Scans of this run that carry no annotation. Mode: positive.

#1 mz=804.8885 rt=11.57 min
226.9497 100
362.9263 38
430.9131 27
498.9076 25
634.8763 25
158.9662 20
359.2529 11
198.9621 10
146.1458 9
315.1097 9
379.0077 9
263.1567 9
495.5623 9
763.0688 9
791.8003 9
473.2188 8
431.2014 8
265.9665 8
177.1093 8
493.1239 8
529.1700 8
537.9041 8

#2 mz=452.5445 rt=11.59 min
449.3483 100
385.1810 86
158.9668 71
151.0118 68
385.3177 65
320.8691 64
347.7968 60
386.1943 58
261.1266 57
277.1887 57
284.9290 57
235.1316 56
268.8464 56
227.9487 54
351.1697 54
362.9398 54
144.9785 53
187.0551 53
239.1647 53
409.9189 53
320.2242 51
344.2230 51

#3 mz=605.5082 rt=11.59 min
603.4068 100
603.4579 51
226.9590 44
158.9653 42
602.5765 42
202.0109 41
200.9516 37
401.9351 34
570.3705 34
273.0789 32
510.8989 31
285.3054 29
174.1473 29
233.1127 29
304.8956 29
520.5740 29
566.9630 29
197.9751 28
414.2983 28
494.5633 28
362.9133 27
334.9520 27

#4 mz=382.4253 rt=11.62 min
342.2198 100
226.9588 56
158.1582 55
294.1465 52

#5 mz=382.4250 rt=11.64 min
284.2343 100
285.9278 91
158.1525 86
187.1152 82
156.0397 73
176.1439 73
315.2121 71
142.9373 70
342.2175 70
340.2617 66
216.9259 62
380.3300 62
380.3921 62

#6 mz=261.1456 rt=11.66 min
182.9220 100
259.1189 94
259.1526 94
133.9557 90
203.0901 78
233.1310 76
259.2776 76
189.9762 69

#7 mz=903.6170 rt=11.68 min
226.9523 100
430.9135 36
770.8505 31
838.8302 28
362.9228 23
702.8621 20
498.8956 18
242.9297 17
634.8763 16
566.8881 12
636.8782 11
620.4508 11
243.9449 10
142.9372 10
401.9719 10
294.9509 9
317.8960 9
671.1831 9
541.3018 9
702.9550 9
600.9073 9
901.5450 9

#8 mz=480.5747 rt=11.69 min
441.2985 100
369.2087 70
123.1142 69
254.2895 66
438.4729 66
273.9838 65
256.2630 64
301.1711 59
228.2310 55
340.3676 55
112.0193 54
228.2731 54
477.2548 54
384.0995 51
439.4554 51
212.2437 50
419.2139 50
477.3223 50
135.0496 49
228.1468 49
442.3051 46
478.5117 42

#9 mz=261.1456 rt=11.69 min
217.1807 100
219.7575 92
259.1106 92
259.0261 83
81.9331 79
178.9918 77
259.1470 62

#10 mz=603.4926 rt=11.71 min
158.9629 100
502.4971 97
362.9239 95
430.9161 81
601.4658 80
347.2092 70
227.9561 68
226.9518 65
265.9647 56
498.9021 55
601.4311 55
279.1936 52
420.8091 48
284.8071 47
129.9914 44
558.5831 44
225.0674 43
199.0350 40
348.2780 39
371.2407 39
587.4454 39
117.0886 38

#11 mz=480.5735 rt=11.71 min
256.2398 100
441.3035 93
239.7869 84
256.2654 80
469.0154 79
299.3196 74
371.1724 74
243.2539 72
388.8024 72
340.3533 69
257.2625 67
305.1841 67
256.2963 66
441.3770 64
123.1408 62
241.2807 62
242.2896 61
141.8922 59
228.2267 59
342.2062 59
434.8994 59
440.2781 59

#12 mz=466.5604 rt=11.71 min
265.9653 100
463.7743 94
464.5154 90
400.2021 87
260.8726 74
399.1955 71
398.1107 65
463.0522 64
418.1962 62
158.9620 61
397.2256 59
242.2829 57
329.1642 54
366.3678 54
343.1129 51
226.9508 46
463.2735 39

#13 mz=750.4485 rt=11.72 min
709.3794 100
710.3815 49
711.3800 45
712.3836 26
713.3812 14
746.8331 14
226.9494 14
693.3391 9
495.5636 9
164.9232 8
319.9643 8
219.2181 8
695.3193 7
177.0271 7
202.9936 7
120.8438 7
349.2145 7
256.2644 6
748.7872 6
634.8646 6
747.3882 6
233.1522 6

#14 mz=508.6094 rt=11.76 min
506.5626 100
226.9494 71
371.1588 68
441.2854 56
297.3362 51
283.3203 49
257.2657 44
472.9285 43
132.9900 42
437.2558 42
284.2904 42
438.2510 42
129.9869 41
503.9236 41
159.0847 40
506.3210 40
391.1920 38
362.9361 37
306.8831 36
439.1396 36
505.3055 36
505.3468 36

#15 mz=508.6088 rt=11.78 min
506.5693 100
256.3073 75
442.2887 63
371.1602 62
226.9505 59
270.3139 55
474.7867 55
271.3156 50
303.1872 50
505.5287 50
439.1344 43
441.3057 43
360.7137 43
439.2818 43
158.9592 41
505.3077 41
133.9763 39
284.3312 39
439.1636 39
268.3016 38
316.7966 38
357.2372 38

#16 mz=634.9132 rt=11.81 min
226.9507 100
430.9106 73
362.9269 65
158.9621 45
633.4100 21
569.3087 20
294.9378 14
498.9115 11
265.1440 10
536.5892 10
132.9878 10
431.9198 10
480.6506 9
519.3652 9
333.2134 8
432.9221 8
89.8776 8
593.6166 8
617.4899 8
563.4006 7
234.1470 7
437.1852 7

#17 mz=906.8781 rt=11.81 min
226.9496 100
634.8748 33
362.9253 29
566.8832 19
770.8510 18
904.5594 16
702.8589 16
430.9160 15
498.8940 14
294.9322 13
771.8613 13
494.5731 12
142.9372 11
522.7709 11
575.2816 10
595.1984 10
364.9256 10
567.2786 10
569.0549 10
903.5610 10
838.8380 9
567.9074 9

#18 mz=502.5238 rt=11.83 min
500.5190 100
226.9489 85
437.2356 44
227.9516 35
458.7798 21
363.9198 19
150.1327 19
216.9318 18
263.1276 18
338.1431 17
265.9644 17
228.9565 17
389.1794 17
457.0636 17
362.9274 16
223.9611 16
158.9607 15
320.8703 15
415.3119 15
136.1111 15
500.3605 15
461.9910 15

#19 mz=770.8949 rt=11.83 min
226.9509 100
498.9026 52
430.9125 30
158.9649 26
362.9250 25
566.8929 20
431.9218 11
409.2465 10
499.9052 10
282.3116 9
634.8714 9
703.6041 9
711.3113 9
87.1143 8
265.9664 8
430.8460 8
185.0735 8
291.1846 8
363.9469 8
641.4356 8
133.0658 8
469.9082 8

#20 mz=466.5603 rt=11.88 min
463.7777 100
270.3208 95
374.6776 95
463.2816 93
159.9675 87
353.3670 87
464.5147 86
234.8943 82
123.9929 79
262.8668 77
353.7936 77
226.9526 75
188.0750 73
227.9613 73
97.0983 71
176.1073 71
449.1092 71
149.0207 68
242.2832 66
464.3051 66
408.7725 64
377.0853 62

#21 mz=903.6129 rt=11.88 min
226.9510 100
362.9272 35
634.8827 34
430.9114 32
770.8490 26
702.8580 25
243.9628 14
838.8276 13
520.2271 12
581.3275 11
324.1653 11
495.5831 10
158.9650 9
373.9846 9
772.4114 9
450.9795 9
551.2430 9
566.8903 9
498.9737 9
298.9762 9
316.1533 9
371.0806 9

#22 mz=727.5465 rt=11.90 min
685.4298 100
686.4419 85
226.9492 53
385.2220 32
226.9764 28
319.2352 23
233.1189 22
319.1677 22
191.0889 22
716.5120 22
324.8961 22
388.8532 22
244.9300 21
362.9553 21
684.1922 21
725.5396 20
254.8965 20
439.1433 20
722.0415 20
490.8618 19
592.8075 19
600.7123 19

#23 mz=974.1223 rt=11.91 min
494.5652 100
495.5679 75
226.9510 56
362.9294 41
430.9149 35
702.8669 28
227.9539 20
496.5736 14
838.8383 12
315.1980 11
770.8540 11
840.8392 11
294.9363 9
704.8877 9
634.8673 9
705.5801 9
906.8051 9
312.2230 8
727.7373 8
564.9892 8
291.1949 8
363.9645 8

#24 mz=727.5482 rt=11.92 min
685.4299 100
686.4437 74
362.9244 38
226.9486 34
320.8666 32
430.9036 31
592.8215 25
321.8681 24
422.8830 24
336.9372 20
698.4932 20
725.5070 20
687.4449 19
725.0303 18
593.3934 18
661.1153 18
725.6837 18
388.9398 17
291.0656 17
557.0414 17
294.9355 17
554.3766 17

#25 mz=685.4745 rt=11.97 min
683.4334 100
226.9552 64
259.1271 61
383.2162 45
331.1534 43
219.0965 40
235.1303 37
179.0668 36
315.1454 33
362.9398 32
265.9571 31
176.1441 29
401.9406 29
307.2533 28
519.1332 28
601.2847 28
193.1192 27
259.2107 27
400.2227 27
670.0245 27
294.9360 26
430.9706 26

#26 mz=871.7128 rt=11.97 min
769.5603 100
226.9513 74
770.5637 44
867.5714 34
566.8865 29
158.9618 26
585.4483 25
430.9195 22
853.6549 18
502.3463 18
294.9367 17
702.8638 16
771.5623 15
362.9329 15
420.8466 15
613.4571 14
123.1212 13
770.6750 12
291.1974 12
371.1685 12
586.4469 12
181.0591 12

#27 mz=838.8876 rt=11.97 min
226.9507 100
566.8914 27
702.8644 23
430.9111 21
634.8792 16
770.8568 11
494.5613 9
294.9392 8
498.8997 7
362.9223 7
446.2707 7
327.8770 6
158.9619 6
567.8867 6
159.9698 6
227.9542 6
174.0768 6
836.6825 5
522.5806 5
359.8684 5
630.5207 5
646.7854 5

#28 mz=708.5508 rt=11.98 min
495.2656 100
551.3279 85
663.4464 84
496.2686 67
552.3306 63
226.9504 47
664.4599 40
665.4637 39
439.2022 36
440.2057 29
706.4713 29
607.3835 27
608.3868 27
432.9228 26
498.9022 25
670.4831 25
495.5849 20
663.5341 19
287.1544 18
704.4590 18
122.0943 18
689.4816 18

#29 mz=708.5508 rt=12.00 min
663.4551 100
495.2665 80
551.3295 51
664.4564 37
496.2706 37
439.2023 33
552.3299 26
497.2701 23
607.3893 22
383.1385 15
665.4586 15
226.9524 13
432.9367 10
706.4763 10
430.9168 7
554.3406 7
553.3335 7
608.3873 6
301.1721 6
251.0479 6
589.3876 6
265.1400 5

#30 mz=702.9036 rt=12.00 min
430.9144 100
226.9517 72
362.9266 37
158.9641 17
495.2650 14
498.8984 11
663.4515 11
699.5063 11
551.3340 10
607.3789 9
439.2017 8
700.7421 8
566.8965 7
698.9806 7
634.8812 7
209.0844 6
699.7484 6
567.8974 6
669.9734 6
284.8324 6
351.1931 6
364.9378 6

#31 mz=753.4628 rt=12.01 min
685.4368 100
686.4417 54
687.4412 27
711.3834 23
709.3853 20
430.9154 13
712.3904 12
447.8923 10
710.3732 10
94.0650 8
197.9784 7
254.2778 7
362.9250 7
462.8565 7
684.4121 7
174.9287 7
751.5090 7
129.9849 7
287.1378 7
693.3875 6
200.9493 6
418.8325 6

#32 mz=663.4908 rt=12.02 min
495.2659 100
439.2053 79
496.2714 58
383.1445 49
607.3926 45
551.3282 36
226.9489 28
608.3997 26
440.2087 22
552.3344 13
362.9247 13
629.3952 13
388.8471 12
661.4561 12
401.3591 10
384.1430 10
547.2792 10
527.9410 9
243.1804 9
327.0788 9
158.9636 9
358.2024 9

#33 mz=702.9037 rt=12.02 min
226.9515 100
430.9138 65
495.2679 51
663.4564 30
699.4864 26
362.9254 25
566.8917 23
551.3242 19
685.4348 16
498.9016 15
158.9651 14
294.9449 14
227.9568 11
439.2052 10
669.4763 8
389.1965 8
495.5881 8
313.1742 7
357.2050 7
363.9271 7
431.9301 7
231.1579 7

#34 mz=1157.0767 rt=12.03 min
494.5687 100
495.5681 34
226.9530 13
498.9033 12
496.5778 11
566.8942 7
686.4610 5
906.8402 5
495.2128 5
361.9978 4
677.8064 4

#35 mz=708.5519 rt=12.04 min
495.2683 100
663.4553 63
551.3307 49
496.2701 29
664.4583 26
439.2039 25
607.3936 19
552.3347 16
608.3929 10
665.4569 9
440.2082 6
383.1411 4

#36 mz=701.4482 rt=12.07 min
226.9513 100
430.9148 53
698.9854 26
362.9277 25
498.9067 23
158.9638 23
698.4865 22
566.8891 19
699.5003 17
431.9232 13
634.8704 12
432.9229 11
126.1316 11
439.2008 11
436.2793 11
200.0305 10
311.2114 10
685.4460 10
227.9545 10
255.1256 10
434.1909 10
370.1915 9

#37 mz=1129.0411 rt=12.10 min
466.5335 100
467.5361 48
226.9536 21
468.5202 15
468.5335 10
447.9093 8
291.1983 7
111.1240 7
393.1866 6
583.7425 6
430.3176 6
465.2970 6
534.8759 6
634.8701 6
1070.7643 6
230.9938 6
472.4918 6
583.8964 6
906.7847 6
1028.2723 6
262.9050 6
272.9443 6

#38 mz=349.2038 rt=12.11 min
347.1813 100
226.9515 94
158.9630 62
228.9571 51
204.1016 37
324.3768 37
128.9569 35
346.1652 34
218.9272 33
285.1819 33
100.0383 32
216.9235 31
347.2438 25

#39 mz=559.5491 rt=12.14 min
226.9493 100
158.9625 59
517.5333 45
491.1548 42
525.3017 42
303.1655 37
207.0982 35
557.5453 35
148.0000 34
526.1732 33
321.2451 33
434.8973 33
556.5690 32
557.3289 29
557.4354 27

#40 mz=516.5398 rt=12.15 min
226.9514 100
514.5373 80
512.3464 67
243.9402 60
311.9606 60
158.9575 58
291.8994 55
254.2815 54
270.3116 52
175.0344 49
277.1801 48
280.3000 45
311.9184 45
309.8691 44
446.2720 44
156.0751 43
314.9661 43
451.0649 43
242.9218 42
393.1842 42
511.6169 42
513.4622 40

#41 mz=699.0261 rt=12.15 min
226.9528 100
430.9174 62
362.9270 35
158.9629 22
566.8909 21
498.9002 18
294.9383 14
499.9070 13
292.9647 13
634.9277 11
648.1393 11
695.2177 10
129.9872 9
488.8728 9
634.6420 9
568.9103 9
312.3004 9
359.1412 9
397.0134 8
626.3467 8
420.8925 8
439.2994 8

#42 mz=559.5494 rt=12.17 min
516.5048 100
517.5182 81
556.3578 80
322.1443 78
354.8879 75
284.9234 70
405.2958 70
423.0058 66
152.1370 64
347.0770 64
524.4713 64
314.2986 63
525.3376 63
557.3206 63
557.4066 63
557.5620 63
217.1143 61
213.0838 53
226.9483 51

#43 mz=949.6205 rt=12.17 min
503.2454 100
707.3043 38
648.2921 37
226.9537 33
504.2494 28
708.3207 27
565.2463 25
294.9400 22
621.2701 21
494.5784 20
265.9670 18
362.9316 18
566.8956 17
675.2709 16
505.2517 16
537.9166 15
565.2813 15
158.9633 15
709.3160 14
430.9042 14
504.1622 14
847.5645 13

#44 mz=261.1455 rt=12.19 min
188.9796 100
259.0445 91
259.0178 87
101.9343 74
180.9870 73
178.9884 71
200.0899 71
226.0365 70
215.1276 69
135.0525 64
199.1227 57
144.0940 51

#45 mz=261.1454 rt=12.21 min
259.1179 100
258.2832 57
163.0992 49
259.2820 39
186.2405 36
135.0551 34
135.0782 32
223.1320 32
243.0938 31
259.0258 30

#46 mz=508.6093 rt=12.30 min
506.5619 100
256.2604 85
256.2976 72
371.1733 57
439.1469 41
506.4051 41
506.7661 39
447.9125 39
175.0420 34
251.1617 34
444.3018 33
481.8396 33
226.9502 32
437.2411 32
285.3434 32
440.9898 31
449.7592 30
478.7690 29
214.2121 28
505.9126 28
506.8129 27
57.9564 26

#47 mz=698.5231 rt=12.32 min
226.9504 100
430.9142 51
158.9637 23
566.8869 20
362.9286 13
294.9409 12
311.3014 11
498.8990 11
695.4843 11
363.9237 7
650.8570 7
206.0853 6
212.2359 6
303.9279 6
200.9579 6
218.9126 6
351.1741 6
631.8266 6
116.8781 5
230.9913 5
696.7321 5
285.0980 5

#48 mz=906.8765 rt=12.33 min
226.9516 100
362.9292 56
702.8611 36
430.9134 27
770.8427 25
634.8790 21
498.9113 18
904.5541 17
158.9664 15
294.9334 14
903.5534 12
772.7006 10
566.8871 10
405.0799 10
625.2732 10
295.9802 10
508.1520 9
494.9153 9
508.5812 9
609.4628 8
868.5869 8
720.4569 8

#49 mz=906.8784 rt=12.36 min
226.9510 100
770.8539 29
362.9277 27
430.9150 24
634.8776 24
158.9663 21
702.8651 20
227.9613 19
838.8506 17
566.8931 15
703.8759 10
147.1223 9
771.8521 9
266.9712 9
643.0064 8
200.9673 8
455.9554 8
487.2501 8
902.5914 8
174.9395 7
583.3693 7
904.5566 7

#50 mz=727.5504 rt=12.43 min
685.4349 100
686.4396 39
687.4354 10
226.9488 7
689.4416 6
158.9621 6
362.9254 6
657.3714 4
472.1552 4
494.5557 4

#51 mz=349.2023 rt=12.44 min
347.1682 100
347.2951 53
160.1332 51
226.9472 45
319.1894 42
181.1421 41
277.1793 41
307.2114 40
346.2241 39
314.9052 38
333.1558 37
281.8975 36
347.2472 35
347.2326 33

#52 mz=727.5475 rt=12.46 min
685.4339 100
686.4366 51
687.4445 32
158.9621 15
226.9482 14
660.7993 8
217.9240 7
685.6252 7
471.1479 6
725.1687 6
496.5579 6
686.5166 6
704.4711 6
685.6813 6
725.0079 6
687.5599 6
430.9127 6
287.1207 5
657.3750 5
687.1738 5
192.0228 5
688.4362 5

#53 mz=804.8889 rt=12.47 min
226.9494 100
146.1163 82
430.9124 54
362.9239 47
158.9610 32
566.8879 32
634.8881 25
498.8981 17
402.9657 16
147.0951 12
392.8823 11
421.9078 10
472.8980 10
474.8041 10
447.9024 10
455.5074 10
666.9203 10
735.5150 10
801.1340 10
228.9563 10
242.9298 10
532.8842 9

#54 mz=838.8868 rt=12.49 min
226.9505 100
702.8617 57
566.8904 53
430.9159 37
634.8757 21
498.9024 20
158.9631 19
362.9254 14
294.9380 10
770.8479 10
568.8974 9
635.8741 8
514.8947 8
702.9504 8
371.1724 8
200.9294 7
771.8501 7
431.9164 7
765.0005 6
466.5328 6
567.8828 6
300.2781 6

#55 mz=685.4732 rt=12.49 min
683.4334 100
226.9510 39
332.7091 24
281.0962 21
243.9346 20
261.9156 20
447.9161 18
191.0891 18
474.7965 17
163.0758 16
619.4062 16
146.1171 16
265.9636 16
530.8476 16
347.1839 15
515.8827 15
520.6262 15
352.8881 15
480.9132 15
400.9477 14
608.8815 14
468.5381 14

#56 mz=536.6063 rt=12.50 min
226.9489 100
282.2752 97
492.5466 84
534.5625 83
284.2935 82
533.3642 75
337.1416 73
265.9623 71
499.0222 70
534.5965 64
242.2776 61
389.1879 60
325.3306 58
534.3446 58
139.1324 57
165.1664 56
533.8184 56
493.5601 55
282.1415 53
470.0643 53
129.9944 51
285.2944 51

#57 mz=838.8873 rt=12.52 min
226.9650 100
430.9365 49
566.9212 43
702.9020 32
362.9486 26
634.9047 26
158.9712 24
227.9688 12
770.8973 11
498.9300 10
494.5887 8
704.9002 7
294.9549 6
771.5377 6
324.9720 5
260.1617 5
314.7250 5
173.1163 5
771.6852 4
835.4919 4
707.4453 4
838.8907 4

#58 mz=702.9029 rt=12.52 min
430.9398 100
226.9648 80
158.9727 55
498.9329 54
362.9499 36
466.5631 16
228.9741 14
499.9343 11
431.9391 11
634.9189 11
432.9354 10
292.9495 8
702.9045 8
227.9641 8
566.9241 8
147.1254 8
672.4854 7
146.9637 7
345.0557 7
226.8155 6
593.9610 6
644.4043 6

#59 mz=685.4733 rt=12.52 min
685.4693 100
226.9628 18
683.4681 12
336.9485 9
158.9696 9
326.9662 8
430.9440 8
357.8790 8
501.3513 8
523.5611 8
176.0324 8
683.0291 8
413.1726 7
681.5164 7
362.9496 7
547.0852 7
405.1534 7
456.8643 7
480.9487 7
479.1351 6
616.2006 6
494.5989 5

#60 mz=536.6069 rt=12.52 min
536.6071 100
284.3190 17
158.9719 14
226.9642 14
252.8909 13
512.3825 11
408.8151 10
463.7473 10
172.8702 9
198.9707 9
296.2870 9
227.9769 9
287.1367 9
230.9373 8
489.8276 8
492.5647 8
493.4373 8
123.0994 8
273.8088 8
404.9412 8
362.9511 7
441.3105 7

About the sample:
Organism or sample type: Cyanobacteria
Instrument: maXis
Preparation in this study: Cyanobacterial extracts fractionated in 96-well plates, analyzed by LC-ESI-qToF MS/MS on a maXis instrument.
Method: LC-ESI-qToF MS/MS, maXis
Title: Cyanobacteria
